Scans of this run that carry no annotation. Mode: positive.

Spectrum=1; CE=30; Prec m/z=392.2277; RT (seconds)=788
质荷比	相对强度 %
372.935	13
150.027	60
149.023	100
119.649	12

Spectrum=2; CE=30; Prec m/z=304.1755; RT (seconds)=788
质荷比	相对强度 %
126.227	86
79.774	83
61.834	97
57.415	100

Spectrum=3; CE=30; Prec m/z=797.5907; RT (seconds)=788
质荷比	相对强度 %
184.073	100

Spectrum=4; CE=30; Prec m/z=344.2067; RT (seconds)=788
质荷比	相对强度 %
222.332	92
53.546	100

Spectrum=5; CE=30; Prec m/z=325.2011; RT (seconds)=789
质荷比	相对强度 %
296.809	90
137.243	100
123.198	86
67.694	84

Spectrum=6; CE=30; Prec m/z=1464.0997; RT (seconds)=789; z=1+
质荷比	相对强度 %
760.584	12
705.506	7
591.528	9
266.873	6
184.073	100
178.812	7

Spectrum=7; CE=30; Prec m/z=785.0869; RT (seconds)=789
质荷比	相对强度 %
184.073	100
146.981	4
86.096	4

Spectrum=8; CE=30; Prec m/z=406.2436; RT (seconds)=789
质荷比	相对强度 %
335.306	87
328.114	99
159.420	91
149.498	100

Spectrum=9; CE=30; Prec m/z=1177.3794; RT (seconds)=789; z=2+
质荷比	相对强度 %
958.673	11
808.580	22
504.342	12
428.862	11
330.206	11
184.073	100
183.322	10
177.318	10

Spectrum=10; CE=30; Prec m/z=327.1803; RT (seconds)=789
质荷比	相对强度 %
249.720	100
86.277	100
52.609	90

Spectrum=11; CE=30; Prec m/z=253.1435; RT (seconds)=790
质荷比	相对强度 %
190.986	60
187.820	78
131.653	77
96.681	63
54.809	100
50.245	57

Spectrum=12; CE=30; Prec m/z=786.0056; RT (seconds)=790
质荷比	相对强度 %
184.073	100

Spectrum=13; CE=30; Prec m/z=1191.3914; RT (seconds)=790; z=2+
质荷比	相对强度 %
1090.811	8
809.583	21
808.585	24
786.597	11
749.511	15
625.516	9
504.348	26
412.617	7
286.607	7
249.427	6
209.641	6
185.077	8
184.073	100
174.535	6

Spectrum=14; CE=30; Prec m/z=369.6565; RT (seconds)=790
质荷比	相对强度 %
210.324	86
194.479	100
108.638	81
99.082	81

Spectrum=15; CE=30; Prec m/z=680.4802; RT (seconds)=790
质荷比	相对强度 %
427.692	89
390.511	88
113.713	100
73.995	89

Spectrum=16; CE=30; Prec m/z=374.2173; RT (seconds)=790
质荷比	相对强度 %
313.761	98
286.356	94
193.456	100
155.520	85
70.735	96

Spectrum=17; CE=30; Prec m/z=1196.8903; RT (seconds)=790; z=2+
质荷比	相对强度 %
808.590	24
803.230	21
625.523	28
184.073	100

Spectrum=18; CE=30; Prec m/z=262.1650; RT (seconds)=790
质荷比	相对强度 %
198.803	69
169.086	100
167.063	71
71.064	63

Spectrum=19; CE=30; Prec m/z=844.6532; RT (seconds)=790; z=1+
质荷比	相对强度 %
786.600	7
184.073	100

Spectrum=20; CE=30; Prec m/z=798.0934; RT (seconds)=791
质荷比	相对强度 %
184.073	100
86.096	3

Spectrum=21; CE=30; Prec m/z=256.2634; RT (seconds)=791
质荷比	相对强度 %
256.264	100
199.297	28
182.252	25
155.080	25
102.130	23
98.838	24
94.385	24
90.554	22
84.550	23
65.858	30
52.283	23
50.436	23

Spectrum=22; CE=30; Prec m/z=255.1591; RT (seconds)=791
质荷比	相对强度 %
236.298	90
230.776	100
125.838	79
83.960	83

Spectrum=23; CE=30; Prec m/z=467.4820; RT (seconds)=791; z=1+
质荷比	相对强度 %
389.215	89
344.443	88
106.167	80
100.560	100
84.133	94
64.200	79

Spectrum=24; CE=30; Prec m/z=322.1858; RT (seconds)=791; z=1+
质荷比	相对强度 %
126.691	94
85.976	100
82.942	80
79.763	77
50.639	94

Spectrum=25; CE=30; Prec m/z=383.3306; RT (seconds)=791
质荷比	相对强度 %
383.330	100
197.236	22
157.182	18
156.100	18
110.847	20

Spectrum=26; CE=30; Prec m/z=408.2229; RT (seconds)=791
质荷比	相对强度 %
255.311	100
179.845	87
106.051	81
101.098	90
87.957	87
66.092	91

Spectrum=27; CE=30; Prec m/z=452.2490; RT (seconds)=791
质荷比	相对强度 %
338.863	100
78.710	96
50.390	92

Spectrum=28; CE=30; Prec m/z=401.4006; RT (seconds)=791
质荷比	相对强度 %
128.750	84
97.394	95
64.977	100

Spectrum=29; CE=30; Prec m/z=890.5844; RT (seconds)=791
质荷比	相对强度 %
808.587	100
625.520	70
337.986	57
213.012	51
146.982	54

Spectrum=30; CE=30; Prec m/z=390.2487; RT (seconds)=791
质荷比	相对强度 %
346.356	26
251.714	27
149.023	100
138.156	27
124.981	29
85.969	25

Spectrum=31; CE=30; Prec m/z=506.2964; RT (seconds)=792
质荷比	相对强度 %
430.322	86
164.192	84
143.701	100
56.020	83

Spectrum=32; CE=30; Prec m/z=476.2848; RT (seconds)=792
质荷比	相对强度 %
105.492	93
93.528	100
73.525	89

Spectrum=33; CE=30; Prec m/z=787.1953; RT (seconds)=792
质荷比	相对强度 %
185.076	4
184.073	100

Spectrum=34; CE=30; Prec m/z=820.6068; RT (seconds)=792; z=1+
质荷比	相对强度 %
761.503	27
637.637	10
637.517	74
615.534	27
605.550	49
303.075	11
302.000	10
262.172	10
184.073	100
146.982	74
112.893	11
90.933	11
86.097	20

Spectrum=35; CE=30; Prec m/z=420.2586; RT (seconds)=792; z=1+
质荷比	相对强度 %
71.775	92
53.770	100

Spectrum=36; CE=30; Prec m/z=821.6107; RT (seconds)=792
质荷比	相对强度 %
184.073	100
146.982	3
86.096	4

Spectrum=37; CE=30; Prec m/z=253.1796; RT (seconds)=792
质荷比	相对强度 %
195.710	86
141.600	81
131.021	89
129.379	84
122.244	79
104.441	91
100.652	86
94.561	85
90.064	88
88.910	90
80.772	100

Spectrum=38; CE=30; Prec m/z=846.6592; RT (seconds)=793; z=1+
质荷比	相对强度 %
189.967	23
184.074	100
163.787	22
124.502	23

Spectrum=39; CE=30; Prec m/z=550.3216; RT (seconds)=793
质荷比	相对强度 %
213.153	97
128.501	100
98.366	95
70.883	95

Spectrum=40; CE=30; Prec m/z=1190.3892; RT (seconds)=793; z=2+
质荷比	相对强度 %
944.375	9
809.583	19
808.582	21
797.166	8
786.593	11
750.513	11
749.505	13
626.529	10
625.517	17
560.609	8
505.345	9
504.346	28
416.691	9
378.580	8
367.781	10
310.805	9
282.671	8
184.073	100

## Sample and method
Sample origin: Caenorhabditis elegans
Instrument: Thermo Orbitrap ID-X Tribrid
Time: day 1 adult
Method: positive mode lipidomics, C18
Material: whole worms (day 1 adults)
Genotype: wild type
Medium: NGM plates with OP50, 51 mM NaCl
Run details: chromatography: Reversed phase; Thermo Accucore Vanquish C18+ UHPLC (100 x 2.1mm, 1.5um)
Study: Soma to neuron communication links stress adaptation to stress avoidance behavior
